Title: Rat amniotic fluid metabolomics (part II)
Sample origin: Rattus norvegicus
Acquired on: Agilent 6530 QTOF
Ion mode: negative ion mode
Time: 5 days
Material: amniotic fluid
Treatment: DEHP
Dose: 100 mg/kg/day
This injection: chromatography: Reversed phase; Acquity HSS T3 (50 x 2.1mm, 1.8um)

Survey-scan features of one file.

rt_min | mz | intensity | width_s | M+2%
0.39 | 232.916 | 1.6e3 | 23 | -
0.47 | 164.836 | 3.7e3 | 2 | -
0.47 | 257.820 | 2.6e3 | 2 | -
0.47 | 255.822 | 2.4e3 | 2 | -
0.47 | 205.840 | 1.6e3 | 3 | -
0.47 | 208.960 | 1.6e3 | 3 | -
0.47 | 207.837 | 1.4e3 | 3 | -
0.47 | 265.854 | 1.2e3 | 3 | -
0.48 | 288.937 | 4.5e3 | 2 | -
0.48 | 304.913 | 2.1e3 | 4 | -
0.48 | 172.830 | 1.1e3 | 2 | -
0.48 | 104.959 | 9.7e2 | 3 | -
0.49 | 323.942 | 3.5e3 | 3 | -
0.49 | 324.939 | 3.4e3 | 2 | -
0.49 | 392.917 | 3.1e3 | 2 | -
0.49 | 402.916 | 2.8e3 | 3 | 49
0.49 | 252.901 | 2.2e3 | 2 | -
0.49 | 215.868 | 1.6e3 | 3 | -
0.49 | 418.896 | 1.6e3 | 2 | -
0.49 | 444.898 | 1.1e3 | 3 | -
0.49 | 236.932 | 1.1e3 | 2 | -
0.49 | 501.922 | 4.4e3 | 2 | -
0.49 | 246.960 | 4.4e3 | 3 | -
0.49 | 376.912 | 4.0e3 | 2 | -
0.49 | 378.908 | 3.8e3 | 3 | -
0.49 | 276.955 | 3.2e3 | 2 | -
0.49 | 426.932 | 2.8e3 | 4 | -
0.49 | 360.940 | 2.7e3 | 2 | -
0.49 | 266.925 | 2.7e3 | 3 | -
0.49 | 428.929 | 2.7e3 | 3 | -
0.49 | 542.910 | 2.4e3 | 2 | -
0.49 | 458.907 | 2.2e3 | 3 | -
0.49 | 427.932 | 1.4e3 | 3 | -
0.49 | 541.910 | 1.4e3 | 2 | -
0.49 | 490.891 | 1.2e3 | 2 | -
0.49 | 294.881 | 1.1e3 | 3 | -
0.50 | 454.927 | 4.7e3 | 5 | 63
0.50 | 487.039 | 4.4e3 | 2 | -
0.50 | 216.936 | 3.7e3 | 4 | -
0.50 | 244.964 | 3.5e3 | 3 | -
0.50 | 170.869 | 3.0e3 | 3 | -
0.50 | 330.917 | 1.4e3 | 3 | -
0.50 | 71.000 | 1.2e3 | 3 | -
0.50 | 126.881 | 1.1e3 | 3 | -
0.50 | 641.002 | 1.0e3 | 2 | -
0.51 | 522.915 | 3.7e3 | 4 | -
0.51 | 623.011 | 2.5e3 | 3 | -
0.51 | 284.924 | 2.5e3 | 2 | -
0.51 | 245.062 | 2.1e3 | 2 | -
0.51 | 218.935 | 2.1e3 | 3 | -
0.51 | 614.897 | 1.8e3 | 3 | -
0.51 | 591.899 | 1.6e3 | 2 | -
0.51 | 494.912 | 1.2e3 | 2 | -
0.51 | 286.923 | 1.1e3 | 3 | -
0.51 | 479.006 | 1.0e3 | 2 | -
0.52 | 313.049 | 2.9e3 | 3 | -
0.52 | 631.125 | 2.8e3 | 2 | -
0.52 | 669.004 | 2.4e3 | 2 | -
0.52 | 381.037 | 1.7e3 | 3 | -
0.52 | 413.148 | 1.4e3 | 3 | -
0.52 | 608.890 | 1.0e3 | 3 | -
0.53 | 838.857 | 4.9e3 | 3 | -
0.53 | 721.108 | 4.5e3 | 2 | -
0.53 | 563.139 | 4.4e3 | 3 | -
0.53 | 653.122 | 4.3e3 | 3 | -
0.53 | 585.134 | 3.8e3 | 3 | -
0.53 | 704.878 | 2.1e3 | 2 | -
0.53 | 582.878 | 1.7e3 | 4 | -
0.53 | 514.889 | 1.6e3 | 3 | -
0.53 | 804.972 | 1.6e3 | 2 | -
0.54 | 517.147 | 4.8e3 | 4 | -
0.54 | 400.909 | 4.8e3 | 2 | -
0.54 | 332.921 | 4.3e3 | 2 | -
0.54 | 403.031 | 4.0e3 | 3 | -
0.54 | 606.992 | 3.8e3 | 2 | -
0.54 | 335.043 | 3.7e3 | 3 | -
0.54 | 267.056 | 3.2e3 | 3 | -
0.54 | 568.991 | 2.3e3 | 2 | -
0.56 | 416.802 | 4.3e3 | 2 | -
0.56 | 375.137 | 3.9e3 | 3 | -
0.56 | 358.844 | 3.8e3 | 2 | -
0.56 | 443.129 | 1.5e3 | 3 | -
0.57 | 452.706 | 4.4e3 | 3 | -
0.57 | 570.621 | 4.3e3 | 3 | -
0.57 | 394.748 | 4.2e3 | 4 | -
0.57 | 572.617 | 3.8e3 | 3 | -
0.57 | 454.704 | 3.8e3 | 4 | -
0.57 | 568.624 | 3.7e3 | 3 | -
0.57 | 510.664 | 3.5e3 | 3 | -
0.57 | 582.645 | 3.4e3 | 3 | -
0.57 | 131.081 | 3.2e3 | 4 | -
0.57 | 396.744 | 3.2e3 | 4 | -
0.57 | 512.661 | 3.2e3 | 3 | -
0.57 | 638.606 | 2.6e3 | 3 | -
0.57 | 804.460 | 2.6e3 | 3 | -
0.57 | 814.480 | 2.4e3 | 3 | -
0.57 | 191.995 | 2.4e3 | 2 | -
0.57 | 514.659 | 2.4e3 | 3 | -
0.57 | 450.709 | 2.3e3 | 3 | -
0.57 | 558.598 | 2.1e3 | 2 | -
0.57 | 574.607 | 2.0e3 | 3 | -
0.57 | 636.610 | 1.9e3 | 2 | -
0.57 | 398.741 | 1.6e3 | 3 | -
0.59 | 241.091 | 3.9e3 | 2 | -
0.59 | 480.706 | 1.0e3 | 2 | -
0.59 | 162.912 | 4.0e3 | 5 | -
0.59 | 161.994 | 3.1e3 | 3 | -
0.59 | 231.061 | 2.1e3 | 4 | -
0.59 | 538.751 | 1.6e3 | 2 | -
0.59 | 420.751 | 9.9e2 | 2 | -
0.60 | 334.124 | 3.4e3 | 3 | -
0.60 | 205.018 | 3.4e3 | 3 | -
0.60 | 187.119 | 3.1e3 | 3 | -
0.60 | 612.726 | 1.9e3 | 3 | -
0.60 | 212.022 | 1.9e3 | 5 | -
0.60 | 912.549 | 1.4e3 | 3 | -
0.60 | 875.524 | 1.2e3 | 3 | -
0.61 | 906.520 | 2.4e3 | 2 | -
0.61 | 910.553 | 1.9e3 | 2 | -
0.61 | 674.700 | 1.6e3 | 2 | -
0.62 | 262.977 | 4.7e3 | 4 | -
0.62 | 798.417 | 4.5e3 | 3 | -
0.62 | 620.548 | 4.2e3 | 3 | -
0.62 | 318.939 | 4.1e3 | 3 | -
0.62 | 320.936 | 4.0e3 | 4 | -
0.62 | 436.854 | 3.5e3 | 4 | -
0.62 | 494.812 | 3.4e3 | 3 | -
0.62 | 498.639 | 2.9e3 | 3 | -
0.62 | 223.096 | 2.8e3 | 3 | -
0.62 | 384.954 | 2.8e3 | 3 | -
0.62 | 552.772 | 2.6e3 | 3 | -
0.62 | 211.078 | 2.4e3 | 7 | -
0.62 | 496.808 | 2.4e3 | 4 | -
0.62 | 378.895 | 2.3e3 | 4 | -
0.62 | 670.686 | 2.2e3 | 3 | -
0.62 | 438.850 | 2.2e3 | 3 | -
0.62 | 554.767 | 2.1e3 | 3 | -
0.62 | 668.688 | 2.1e3 | 3 | -
0.62 | 728.643 | 2.1e3 | 4 | -
0.62 | 730.643 | 1.9e3 | 3 | -
0.62 | 382.955 | 1.7e3 | 4 | -
0.62 | 324.996 | 1.7e3 | 3 | -
0.63 | 564.585 | 4.6e3 | 3 | -
0.63 | 440.680 | 4.6e3 | 3 | -
0.63 | 284.776 | 4.1e3 | 7 | -
0.63 | 152.049 | 3.5e3 | 2 | -
0.63 | 78.920 | 3.4e3 | 5 | -
0.63 | 506.628 | 3.1e3 | 3 | -
0.63 | 181.967 | 3.1e3 | 4 | -
0.63 | 253.009 | 2.7e3 | 3 | -
0.63 | 233.968 | 1.3e3 | 3 | -
0.63 | 297.885 | 1.3e3 | 5 | -
0.63 | 183.963 | 1.2e3 | 5 | -
0.63 | 322.933 | 1.2e3 | 4 | -
0.63 | 166.859 | 1.2e3 | 4 | -
0.63 | 138.875 | 1.1e3 | 8 | -
0.64 | 75.010 | 4.9e3 | 3 | -
0.64 | 517.786 | 4.3e3 | 2 | -
0.64 | 515.789 | 4.3e3 | 3 | -
0.64 | 310.911 | 4.1e3 | 4 | -
0.64 | 308.913 | 4.1e3 | 3 | -
0.64 | 457.830 | 3.9e3 | 2 | -
0.64 | 245.981 | 3.7e3 | 3 | -
0.64 | 459.828 | 3.4e3 | 2 | -
0.64 | 633.703 | 3.2e3 | 3 | -
0.64 | 575.745 | 3.0e3 | 3 | -
0.64 | 573.749 | 3.0e3 | 2 | -
0.64 | 368.863 | 2.9e3 | 3 | -
0.64 | 631.707 | 2.9e3 | 2 | -
0.64 | 282.779 | 2.9e3 | 6 | -
0.64 | 867.537 | 2.9e3 | 4 | -
0.64 | 519.780 | 2.8e3 | 4 | -
0.64 | 286.772 | 2.5e3 | 7 | -
0.64 | 189.031 | 2.5e3 | 4 | -
0.64 | 117.021 | 2.3e3 | 3 | -
0.64 | 366.868 | 2.3e3 | 4 | -
0.64 | 513.792 | 2.2e3 | 2 | -
0.64 | 577.741 | 2.1e3 | 2 | -
0.64 | 226.817 | 1.9e3 | 5 | -
0.64 | 370.861 | 1.8e3 | 3 | -
0.64 | 426.824 | 1.8e3 | 3 | -
0.64 | 110.899 | 1.7e3 | 5 | -
0.64 | 108.902 | 1.6e3 | 6 | -
0.64 | 539.768 | 1.2e3 | 2 | -
0.64 | 288.771 | 1.1e3 | 5 | -
0.64 | 292.070 | 9.7e2 | 3 | -
0.64 | 341.911 | 4.8e3 | 3 | -
0.64 | 283.953 | 4.7e3 | 3 | -
0.64 | 305.935 | 4.2e3 | 4 | -
0.64 | 339.914 | 3.6e3 | 3 | -
0.64 | 188.025 | 3.1e3 | 3 | -
0.64 | 343.909 | 2.7e3 | 2 | -
0.64 | 477.145 | 2.3e3 | 3 | -
0.64 | 455.833 | 2.1e3 | 2 | -
0.64 | 421.854 | 2.1e3 | 3 | -
0.64 | 437.039 | 1.9e3 | 3 | -
0.64 | 461.821 | 1.8e3 | 2 | -
0.64 | 363.894 | 1.5e3 | 3 | -
0.64 | 423.852 | 1.5e3 | 3 | -
0.64 | 419.856 | 1.4e3 | 2 | -
